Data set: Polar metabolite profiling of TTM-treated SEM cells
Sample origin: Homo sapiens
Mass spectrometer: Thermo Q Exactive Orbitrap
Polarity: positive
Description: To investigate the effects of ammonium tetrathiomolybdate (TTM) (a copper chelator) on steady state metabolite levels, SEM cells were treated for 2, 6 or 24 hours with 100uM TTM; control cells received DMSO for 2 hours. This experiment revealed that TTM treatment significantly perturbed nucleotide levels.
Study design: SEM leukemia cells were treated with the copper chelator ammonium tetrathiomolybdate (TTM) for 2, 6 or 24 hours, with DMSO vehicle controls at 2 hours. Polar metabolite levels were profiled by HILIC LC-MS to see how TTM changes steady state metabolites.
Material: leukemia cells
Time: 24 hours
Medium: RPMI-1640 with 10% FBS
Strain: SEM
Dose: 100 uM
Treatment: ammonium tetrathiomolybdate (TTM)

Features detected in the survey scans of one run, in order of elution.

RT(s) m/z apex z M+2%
305 212.213 1.4e5 - -
305 113.024 1.2e5 - -
306 212.056 5.4e5 - -
306 122.072 2.5e5 - -
306 287.088 2.4e5 - -
306 223.072 2.1e5 - -
306 260.094 2.0e5 - -
306 438.380 2.0e5 - -
306 158.045 1.8e5 - -
306 270.316 1.5e5 - -
306 570.459 1.3e5 - -
308 85.076 7.1e5 - -
308 226.072 3.9e5 - -
308 314.088 3.1e5 - -
308 410.942 2.8e5 - -
308 101.071 2.3e5 - -
308 170.118 2.3e5 - -
308 186.089 2.2e5 - -
308 479.948 1.8e5 - -
308 288.083 1.8e5 - -
308 197.055 1.6e5 - -
308 536.167 1.5e5 - -
308 155.107 1.5e5 - -
308 462.044 1.5e5 - -
308 312.109 1.5e5 - -
309 87.044 3.1e5 - -
309 346.150 2.4e5 - -
309 82.053 2.2e5 - -
309 774.639 2.0e5 - -
309 532.017 1.9e5 - -
309 188.075 1.9e5 - -
309 400.245 1.7e5 - -
309 184.109 1.6e5 - -
309 368.426 1.5e5 - -
309 105.074 1.5e5 - -
309 704.580 1.5e5 - -
309 96.045 1.4e5 - -
309 139.125 1.2e5 - -
310 91.107 2.3e5 - -
310 147.077 2.1e5 - -
311 123.092 1.5e5 - -
312 560.048 5.9e5 - -
312 160.074 2.2e5 - -
313 567.065 4.2e5 - -
313 147.092 2.1e5 - -
313 236.077 2.0e5 - -
313 226.091 1.8e5 - -
313 247.101 1.5e5 - -
313 132.097 1.5e5 - -
313 192.066 1.2e5 - -
314 257.096 2.0e5 - -
314 193.002 2.0e5 - -
314 148.061 1.6e5 - -
314 227.067 1.5e5 - -
314 263.051 1.3e5 - -
316 123.056 5.7e5 - -
316 268.105 1.9e5 - -
316 154.087 1.8e5 - -
316 240.098 1.6e5 - -
316 311.088 1.4e5 - -
316 287.077 1.3e5 - -
317 190.072 5.7e5 - -
317 187.061 4.8e5 - -
317 124.040 4.0e5 - -
317 289.137 3.2e5 - -
317 133.072 3.0e5 - -
317 327.119 2.6e5 - -
317 140.107 2.3e5 - -
317 76.076 2.1e5 - -
317 358.114 1.9e5 - -
317 846.908 1.8e5 - -
317 282.098 1.7e5 - -
317 185.074 1.6e5 - -
317 102.066 1.6e5 - -
317 197.056 1.4e5 - -
317 152.035 1.2e5 - -
317 224.103 1.1e5 - -
318 244.082 8.5e5 - -
318 466.909 7.3e5 - -
318 202.181 6.0e5 - -
318 169.061 5.2e5 - -
318 255.098 3.8e5 - -
318 221.056 3.5e5 - -
318 474.011 2.5e5 - -
318 322.114 2.0e5 - -
318 166.098 1.9e5 - -
318 313.177 1.9e5 - -
318 149.060 1.5e5 - -
318 135.102 1.4e5 - -
318 208.061 1.4e5 - -
318 376.125 1.3e5 - -
318 836.917 1.3e5 - -
318 252.108 1.1e5 - -
319 144.066 6.6e5 - -
319 318.119 3.7e5 - -
319 300.109 3.0e5 - -
319 457.305 2.9e5 - -
319 242.114 2.3e5 - -
319 394.354 1.6e5 - -
319 188.056 1.5e5 - -
319 300.202 1.4e5 - -
319 408.370 1.3e5 - -
319 762.596 1.3e5 - -
319 258.109 1.1e5 - -
320 205.105 3.0e5 - -
320 452.930 2.6e5 - -
320 630.051 1.9e5 - -
320 169.069 1.8e5 - -
320 468.905 1.8e5 - -
320 496.941 1.6e5 - -
320 260.125 1.5e5 - -
320 229.119 1.5e5 - -
320 228.099 1.5e5 - -
320 212.213 1.3e5 - -
320 445.947 1.2e5 - -
320 278.249 1.2e5 - -
321 167.155 6.0e5 - -
321 419.966 4.6e5 - -
321 270.098 3.8e5 - -
321 150.055 3.7e5 - -
321 301.104 2.9e5 - -
321 144.077 2.7e5 - -
321 420.957 2.7e5 - -
321 569.962 2.4e5 - -
321 207.018 2.2e5 - -
321 157.069 1.7e5 - -
321 383.219 1.7e5 - -
321 286.141 1.6e5 - -
321 158.191 1.5e5 - -
321 289.104 1.4e5 - -
323 142.087 2.0e5 - -
323 355.065 1.9e5 - -
323 435.940 1.6e5 - -
323 365.208 1.5e5 - -
323 178.072 1.5e5 - -
323 100.076 1.4e5 - -
324 289.093 2.2e5 - -
324 215.075 2.1e5 - -
324 195.088 1.3e5 - -
325 307.103 1.7e5 - -
325 412.089 1.5e5 - -
325 145.086 1.3e5 - -
326 203.056 6.5e5 - -
326 193.134 2.1e5 - -
326 285.080 1.9e5 - -
326 122.072 1.5e5 - -
326 208.082 1.5e5 - -
326 143.088 1.4e5 - -
327 216.107 2.5e5 - -
327 235.076 2.4e5 - -
327 205.091 2.1e5 - -
327 185.045 1.9e5 - -
327 248.077 1.8e5 - -
327 214.100 1.3e5 - -
327 290.124 1.3e5 - -
327 240.098 1.2e5 - -
327 270.117 1.2e5 - -
327 247.093 1.1e5 - -
328 254.067 6.6e5 - -
328 249.109 3.7e5 - -
328 302.135 1.6e5 - -
328 424.365 1.4e5 - -
328 132.066 1.2e5 - -
329 257.114 7.6e5 - -
329 112.051 4.4e5 - -
329 240.143 1.6e5 - -
329 350.126 1.5e5 - -
329 181.061 1.0e5 - -
331 348.130 1.3e5 - -
331 218.122 1.1e5 - -
332 360.094 1.8e5 - -
332 680.481 1.0e5 - -
332 296.077 9.7e4 - -
333 144.079 2.0e5 - -
333 143.088 1.7e5 - -
333 126.075 1.7e5 - -
333 91.107 1.5e5 - -
333 229.200 1.4e5 - -
333 132.108 1.3e5 - -
333 175.080 1.3e5 - -
333 143.077 1.3e5 - -
333 218.067 1.2e5 - -
333 360.130 9.9e4 - -
334 118.083 2.4e5 - -
334 218.139 2.1e5 - -
334 812.981 2.0e5 - -
334 215.067 1.9e5 - -
334 153.103 1.6e5 - -
334 650.024 1.5e5 - -
334 331.003 1.4e5 - -
334 413.984 1.2e5 - -
334 414.036 1.1e5 - -
334 181.098 9.8e4 - -
334 308.098 9.5e4 - -
335 132.097 1.6e5 - -
335 134.107 1.3e5 - -
335 153.092 1.2e5 - -
335 350.109 1.1e5 - -
336 129.105 5.6e5 - -
336 242.078 1.5e5 - -
